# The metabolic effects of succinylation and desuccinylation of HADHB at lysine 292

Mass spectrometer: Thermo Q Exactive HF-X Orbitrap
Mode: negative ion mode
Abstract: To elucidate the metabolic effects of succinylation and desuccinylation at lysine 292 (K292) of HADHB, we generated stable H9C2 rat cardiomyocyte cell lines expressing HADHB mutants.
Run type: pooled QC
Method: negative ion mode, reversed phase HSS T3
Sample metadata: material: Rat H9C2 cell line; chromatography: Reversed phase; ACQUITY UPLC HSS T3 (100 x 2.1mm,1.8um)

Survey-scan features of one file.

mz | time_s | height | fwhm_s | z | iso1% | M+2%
112.9982 | 295 | 6.8e5 | 73 | - | - | -
123.0078 | 295 | 6.0e5 | 74 | - | - | -
242.2203 | 295 | 4.5e5 | 6 | - | - | -
147.0439 | 296 | 4.6e6 | 4 | - | - | -
274.2016 | 296 | 1.1e6 | 4 | - | - | -
197.0804 | 296 | 9.9e5 | 13 | - | - | -
298.1660 | 296 | 6.5e5 | 5 | - | - | -
235.0991 | 296 | 5.6e5 | 11 | - | - | -
111.0439 | 296 | 5.5e5 | 57 | - | - | -
556.2306 | 296 | 3.8e6 | 4 | 1 | 33 | -
96.9629 | 296 | 4.9e5 | 10 | - | - | -
223.0968 | 296 | 4.5e5 | 9 | - | - | -
283.1370 | 297 | 2.2e6 | 4 | - | - | -
370.1679 | 297 | 1.3e6 | 4 | - | - | -
125.0594 | 297 | 6.7e5 | 7 | - | - | -
272.0887 | 297 | 5.5e5 | 30 | - | - | -
144.0291 | 297 | 4.8e5 | 16 | - | - | -
88.9870 | 298 | 4.7e5 | 23 | - | - | -
178.0865 | 299 | 1.2e6 | 5 | - | - | -
96.9209 | 299 | 5.2e5 | 24 | - | - | -
242.0793 | 299 | 5.2e5 | 26 | - | - | -
139.0391 | 299 | 4.7e5 | 56 | - | - | -
155.0338 | 299 | 4.5e5 | 34 | - | - | -
330.1740 | 299 | 1.5e6 | 5 | 1 | 20 | -
167.0704 | 299 | 1.2e6 | 7 | - | - | -
544.1771 | 299 | 8.3e5 | 5 | - | - | -
231.1236 | 299 | 6.2e5 | 11 | - | - | -
96.9761 | 299 | 4.5e5 | 6 | - | - | -
359.1653 | 300 | 9.0e5 | 5 | - | - | -
616.2936 | 300 | 8.1e5 | 11 | - | - | -
157.0498 | 300 | 6.7e5 | 75 | - | - | -
174.9458 | 300 | 6.7e5 | 31 | - | - | -
334.5756 | 300 | 6.0e5 | 10 | - | - | -
318.1349 | 300 | 4.9e5 | 7 | - | - | -
125.0961 | 301 | 6.1e6 | 5 | 1 | 8 | -
558.2296 | 301 | 2.1e6 | 10 | - | - | -
163.0917 | 301 | 1.1e6 | 19 | - | - | -
243.1237 | 301 | 8.7e5 | 9 | - | - | -
209.0800 | 301 | 5.7e5 | 24 | - | - | -
139.1117 | 301 | 5.3e5 | 13 | - | - | -
478.1702 | 301 | 4.6e5 | 11 | - | - | -
211.0965 | 302 | 1.5e6 | 7 | - | - | -
167.1064 | 302 | 7.2e5 | 6 | - | - | -
316.9783 | 302 | 4.7e5 | 10 | - | - | -
102.0186 | 302 | 9.3e5 | 25 | - | - | -
308.1497 | 302 | 4.6e5 | 5 | - | - | -
92.9269 | 303 | 3.4e6 | 54 | - | - | -
586.2420 | 303 | 1.4e6 | 4 | - | - | -
257.0586 | 303 | 1.4e6 | 4 | - | - | -
83.0241 | 303 | 6.0e5 | 8 | - | - | -
294.9811 | 303 | 5.3e5 | 10 | - | - | -
195.1016 | 304 | 4.4e6 | 4 | 1 | 11 | -
227.1290 | 304 | 3.5e6 | 7 | - | - | -
160.0518 | 304 | 2.0e6 | 5 | - | - | -
193.0496 | 304 | 1.9e6 | 5 | - | - | -
279.1216 | 304 | 1.8e6 | 8 | - | - | -
192.9444 | 304 | 1.5e6 | 6 | - | - | -
148.0155 | 304 | 1.4e6 | 5 | - | - | -
158.0601 | 304 | 1.3e6 | 19 | - | - | -
357.2224 | 304 | 1.3e6 | 4 | - | - | -
262.1708 | 304 | 1.0e6 | 4 | - | - | -
151.0506 | 304 | 8.3e5 | 8 | - | - | -
279.2323 | 304 | 5.2e5 | 50 | - | - | -
163.0392 | 304 | 5.1e5 | 15 | - | - | -
303.0840 | 304 | 4.9e5 | 8 | - | - | -
309.1012 | 304 | 4.9e5 | 12 | - | - | -
564.2582 | 304 | 4.5e5 | 9 | - | - | -
245.1389 | 304 | 4.5e5 | 13 | - | - | -
136.0986 | 304 | 4.4e5 | 13 | - | - | -
338.0475 | 304 | 4.4e5 | 11 | - | - | -
181.9731 | 305 | 3.9e6 | 5 | - | - | -
127.0755 | 305 | 2.7e6 | 5 | - | - | -
237.1109 | 305 | 1.2e6 | 5 | - | - | -
301.0694 | 305 | 1.2e6 | 8 | - | - | -
316.1583 | 305 | 7.2e5 | 7 | - | - | -
153.1276 | 305 | 5.7e5 | 8 | - | - | -
819.6016 | 305 | 5.6e5 | 13 | - | - | -
239.0903 | 305 | 4.9e5 | 18 | - | - | -
85.0033 | 305 | 4.6e5 | 13 | - | - | -
299.0262 | 305 | 2.7e6 | 4 | 1 | 22 | -
287.1509 | 305 | 1.6e6 | 6 | - | - | -
377.0362 | 305 | 1.6e6 | 10 | - | - | -
269.0880 | 305 | 1.4e6 | 12 | - | - | -
223.0183 | 305 | 1.2e6 | 22 | - | - | -
386.2110 | 306 | 4.2e6 | 6 | 1 | 21 | -
164.0168 | 306 | 2.2e6 | 4 | - | - | -
345.1486 | 306 | 8.3e5 | 4 | - | - | -
191.0709 | 306 | 6.8e5 | 10 | - | - | -
195.0655 | 306 | 5.1e5 | 5 | - | - | -
306.0768 | 307 | 2.8e6 | 55 | - | - | -
348.1445 | 307 | 2.3e6 | 5 | - | - | -
154.9895 | 307 | 2.3e6 | 4 | - | - | -
524.2455 | 307 | 2.3e6 | 4 | 1 | 43 | -
502.1136 | 307 | 1.0e6 | 4 | - | - | -
162.8926 | 307 | 4.7e5 | 40 | - | - | -
139.0753 | 308 | 1.7e6 | 6 | - | - | -
634.2664 | 308 | 8.5e5 | 5 | - | - | -
212.9271 | 308 | 7.1e5 | 59 | - | - | -
339.1811 | 308 | 6.4e5 | 19 | - | - | -
209.0664 | 308 | 5.9e5 | 13 | - | - | -
